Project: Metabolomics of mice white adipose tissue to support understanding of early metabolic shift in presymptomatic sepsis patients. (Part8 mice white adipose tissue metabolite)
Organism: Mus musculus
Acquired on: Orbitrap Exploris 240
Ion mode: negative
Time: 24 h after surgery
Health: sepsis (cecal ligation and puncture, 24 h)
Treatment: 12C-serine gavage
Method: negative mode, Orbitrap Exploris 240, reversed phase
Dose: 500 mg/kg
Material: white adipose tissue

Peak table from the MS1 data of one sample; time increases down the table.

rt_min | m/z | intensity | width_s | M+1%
10.05 | 667.704 | 3.0e4 | 8 | -
10.06 | 390.098 | 7.3e4 | 3 | -
10.06 | 341.076 | 7.2e4 | 3 | -
10.06 | 553.118 | 5.5e4 | 7 | -
10.06 | 325.907 | 3.9e4 | 13 | -
10.06 | 130.984 | 3.7e4 | 13 | -
10.06 | 324.908 | 3.2e4 | 9 | -
10.07 | 617.768 | 3.9e4 | 25 | -
10.07 | 305.870 | 3.7e4 | 24 | -
10.07 | 344.864 | 3.4e4 | 9 | -
10.07 | 189.889 | 3.4e4 | 12 | -
10.07 | 290.890 | 3.2e4 | 9 | -
10.07 | 690.694 | 2.7e4 | 5 | -
10.08 | 219.951 | 9.5e4 | 9 | -
10.08 | 556.817 | 5.4e4 | 32 | -
10.09 | 141.936 | 3.4e4 | 31 | -
10.10 | 102.933 | 9.8e4 | 3 | -
10.10 | 556.720 | 4.0e4 | 56 | -
10.10 | 793.690 | 3.7e4 | 9 | -
10.10 | 305.910 | 3.1e4 | 9 | -
10.10 | 218.867 | 2.8e4 | 6 | -
10.10 | 179.903 | 2.7e4 | 11 | -
10.11 | 142.929 | 4.4e4 | 15 | -
10.11 | 174.926 | 3.9e4 | 28 | -
10.11 | 464.164 | 3.6e4 | 24 | -
10.11 | 522.776 | 3.4e4 | 15 | -
10.11 | 260.902 | 2.9e4 | 3 | -
10.11 | 126.905 | 2.9e4 | 12 | -
10.12 | 223.901 | 1.1e5 | 11 | -
10.12 | 102.933 | 8.3e4 | 4 | -
10.12 | 468.816 | 3.7e4 | 7 | -
10.12 | 541.824 | 3.7e4 | 30 | -
10.12 | 218.952 | 3.6e4 | 29 | -
10.12 | 611.717 | 3.4e4 | 20 | -
10.12 | 147.935 | 3.0e4 | 9 | -
10.13 | 270.971 | 4.7e4 | 56 | -
10.13 | 314.848 | 3.4e4 | 15 | -
10.13 | 178.961 | 3.0e4 | 5 | -
10.15 | 157.863 | 4.0e4 | 4 | -
10.15 | 778.710 | 3.5e4 | 24 | -
10.15 | 463.890 | 3.4e4 | 4 | -
10.15 | 488.808 | 3.3e4 | 12 | -
10.15 | 466.796 | 2.7e4 | 6 | -
10.16 | 159.887 | 3.7e4 | 36 | -
10.16 | 176.949 | 3.6e4 | 20 | -
10.16 | 214.926 | 3.1e4 | 9 | -
10.16 | 538.801 | 3.1e4 | 11 | -
10.17 | 147.947 | 5.1e4 | 77 | -
10.17 | 557.871 | 4.0e4 | 12 | -
10.17 | 133.904 | 4.0e4 | 122 | -
10.17 | 182.902 | 3.4e4 | 36 | -
10.17 | 276.896 | 2.9e4 | 9 | -
10.18 | 132.923 | 4.4e4 | 11 | -
10.18 | 248.922 | 3.0e4 | 5 | -
10.19 | 327.906 | 3.9e4 | 16 | -
10.19 | 530.792 | 3.6e4 | 5 | -
10.19 | 394.818 | 3.2e4 | 22 | -
10.19 | 319.890 | 3.2e4 | 22 | -
10.19 | 598.779 | 2.9e4 | 9 | -
10.19 | 181.907 | 2.8e4 | 5 | -
10.20 | 250.884 | 4.5e4 | 124 | -
10.20 | 474.192 | 4.2e4 | 31 | -
10.20 | 289.895 | 4.0e4 | 36 | -
10.20 | 517.779 | 3.7e4 | 20 | -
10.20 | 320.833 | 3.6e4 | 9 | -
10.20 | 398.887 | 3.0e4 | 15 | -
10.20 | 348.839 | 2.9e4 | 9 | -
10.20 | 158.893 | 2.9e4 | 7 | -
10.21 | 102.934 | 7.5e4 | 7 | -
10.21 | 538.826 | 3.2e4 | 12 | -
10.21 | 330.899 | 3.0e4 | 13 | -
10.21 | 191.946 | 2.9e4 | 8 | -
10.22 | 451.808 | 3.9e4 | 20 | -
10.22 | 136.906 | 3.7e4 | 30 | -
10.22 | 450.842 | 2.7e4 | 17 | -
10.22 | 264.889 | 2.7e4 | 8 | -
10.23 | 594.839 | 3.7e4 | 16 | -
10.23 | 228.897 | 3.1e4 | 6 | -
10.23 | 189.940 | 3.0e4 | 18 | -
10.23 | 363.882 | 3.0e4 | 11 | -
10.24 | 216.870 | 3.2e4 | 19 | -
10.24 | 195.904 | 2.7e4 | 5 | -
10.26 | 756.739 | 3.7e4 | 7 | -
10.26 | 468.816 | 3.4e4 | 10 | -
10.26 | 344.864 | 3.3e4 | 13 | -
10.26 | 204.974 | 3.2e4 | 9 | -
10.26 | 403.849 | 3.1e4 | 11 | -
10.26 | 244.884 | 2.7e4 | 5 | -
10.26 | 171.947 | 2.7e4 | 5 | -
10.27 | 412.192 | 8.8e4 | 4 | -
10.27 | 183.856 | 7.5e4 | 3 | -
10.27 | 241.914 | 6.3e4 | 3 | -
10.27 | 201.866 | 4.8e4 | 3 | -
10.27 | 271.874 | 4.4e4 | 41 | -
10.27 | 507.876 | 4.4e4 | 35 | -
10.27 | 390.873 | 4.3e4 | 33 | -
10.27 | 202.929 | 3.6e4 | 8 | -
10.27 | 285.853 | 3.5e4 | 19 | -
10.27 | 221.842 | 3.3e4 | 19 | -
10.27 | 148.939 | 2.9e4 | 4 | -
10.27 | 385.164 | 2.7e4 | 3 | -
10.28 | 223.901 | 1.2e5 | 6 | -
10.29 | 573.789 | 5.3e4 | 63 | -
10.29 | 538.802 | 3.5e4 | 12 | -
10.29 | 305.870 | 3.5e4 | 13 | -
10.29 | 166.994 | 3.4e4 | 6 | -
10.29 | 398.886 | 3.2e4 | 4 | -
10.29 | 418.846 | 3.0e4 | 7 | -
10.30 | 219.951 | 1.1e5 | 11 | -
10.30 | 616.768 | 4.3e4 | 11 | -
10.31 | 102.934 | 7.2e4 | 7 | -
10.31 | 539.826 | 3.9e4 | 23 | -
10.31 | 793.691 | 3.6e4 | 4 | -
10.31 | 262.858 | 3.1e4 | 17 | -
10.31 | 248.922 | 2.6e4 | 5 | -
10.32 | 299.259 | 3.7e4 | 4 | -
10.32 | 174.951 | 3.2e4 | 28 | -
10.32 | 451.808 | 3.2e4 | 12 | -
10.32 | 404.954 | 3.2e4 | 3 | -
10.32 | 434.153 | 3.0e4 | 6 | -
10.33 | 384.874 | 4.4e4 | 36 | -
10.33 | 89.941 | 3.4e4 | 36 | -
10.33 | 446.832 | 3.3e4 | 3 | -
10.34 | 462.878 | 7.1e4 | 8 | -
10.34 | 494.816 | 3.7e4 | 7 | -
10.36 | 417.849 | 3.5e4 | 6 | -
10.36 | 189.940 | 3.2e4 | 8 | -
10.37 | 556.720 | 4.5e4 | 42 | -
10.37 | 305.910 | 2.9e4 | 12 | -
10.38 | 223.901 | 1.1e5 | 15 | -
10.38 | 475.780 | 3.5e4 | 4 | -
10.40 | 519.778 | 3.6e4 | 28 | -
10.40 | 293.179 | 3.5e4 | 10 | -
10.41 | 219.951 | 1.1e5 | 7 | -
10.41 | 238.858 | 5.0e4 | 32 | -
10.41 | 204.897 | 4.0e4 | 22 | -
10.41 | 518.831 | 3.7e4 | 14 | -
10.41 | 579.810 | 3.5e4 | 5 | -
10.41 | 372.900 | 3.5e4 | 9 | -
10.41 | 132.923 | 3.4e4 | 17 | -
10.41 | 582.881 | 3.4e4 | 12 | -
10.41 | 365.884 | 3.3e4 | 21 | -
10.41 | 602.765 | 2.9e4 | 8 | -
10.42 | 266.896 | 4.3e4 | 38 | -
10.42 | 355.850 | 3.8e4 | 31 | -
10.42 | 274.960 | 3.5e4 | 32 | -
10.42 | 535.807 | 3.2e4 | 13 | -
10.42 | 678.796 | 3.1e4 | 14 | -
10.42 | 426.103 | 3.0e4 | 25 | -
10.42 | 532.810 | 2.8e4 | 9 | -
10.42 | 306.908 | 2.7e4 | 7 | -
10.42 | 363.883 | 2.7e4 | 9 | -
10.43 | 263.866 | 3.8e4 | 48 | -
10.43 | 541.824 | 3.6e4 | 9 | -
10.43 | 297.925 | 3.6e4 | 28 | -
10.43 | 348.839 | 3.5e4 | 16 | -
10.43 | 299.259 | 2.7e4 | 4 | -
10.44 | 393.894 | 4.7e4 | 196 | -
10.44 | 481.793 | 3.2e4 | 12 | -
10.45 | 209.919 | 4.8e4 | 6 | -
10.45 | 233.890 | 4.5e4 | 79 | -
10.45 | 617.768 | 3.5e4 | 10 | -
10.45 | 463.889 | 3.2e4 | 7 | -
10.45 | 228.897 | 3.2e4 | 5 | -
10.46 | 219.951 | 9.7e4 | 3 | -
10.46 | 489.825 | 4.9e4 | 135 | -
10.46 | 218.868 | 2.7e4 | 4 | -
10.48 | 616.767 | 3.8e4 | 4 | -
10.48 | 124.891 | 3.5e4 | 62 | -
10.48 | 241.914 | 3.1e4 | 5 | -
10.48 | 302.874 | 2.9e4 | 5 | -
10.49 | 392.869 | 3.0e4 | 6 | -
10.50 | 754.740 | 5.8e4 | 28 | -
10.50 | 175.962 | 5.1e4 | 23 | -
10.50 | 325.907 | 4.3e4 | 8 | -
10.50 | 203.074 | 2.8e4 | 5 | -
10.51 | 321.872 | 4.1e4 | 11 | -
10.51 | 327.906 | 3.2e4 | 10 | -
10.52 | 102.934 | 7.7e4 | 11 | -
10.52 | 251.938 | 4.7e4 | 119 | -
10.52 | 266.896 | 3.0e4 | 3 | -
10.52 | 276.896 | 2.9e4 | 9 | -
10.52 | 119.033 | 2.8e4 | 12 | -
10.53 | 100.953 | 3.8e4 | 11 | -
10.53 | 517.779 | 3.5e4 | 15 | -
10.53 | 417.849 | 3.5e4 | 5 | -
10.53 | 100.905 | 3.4e4 | 4 | -
10.53 | 176.949 | 3.3e4 | 5 | -
10.53 | 314.848 | 3.2e4 | 13 | -
10.53 | 477.779 | 3.2e4 | 6 | -
10.53 | 611.718 | 3.2e4 | 16 | -
10.53 | 667.704 | 2.8e4 | 7 | -
10.54 | 606.734 | 3.9e4 | 8 | -
10.54 | 790.695 | 3.4e4 | 10 | -
10.54 | 204.974 | 3.1e4 | 18 | -
10.54 | 324.908 | 3.1e4 | 9 | -
10.55 | 398.887 | 3.4e4 | 5 | -
10.55 | 131.944 | 3.1e4 | 5 | -
10.55 | 186.888 | 3.1e4 | 14 | -
10.56 | 669.749 | 4.0e4 | 72 | -
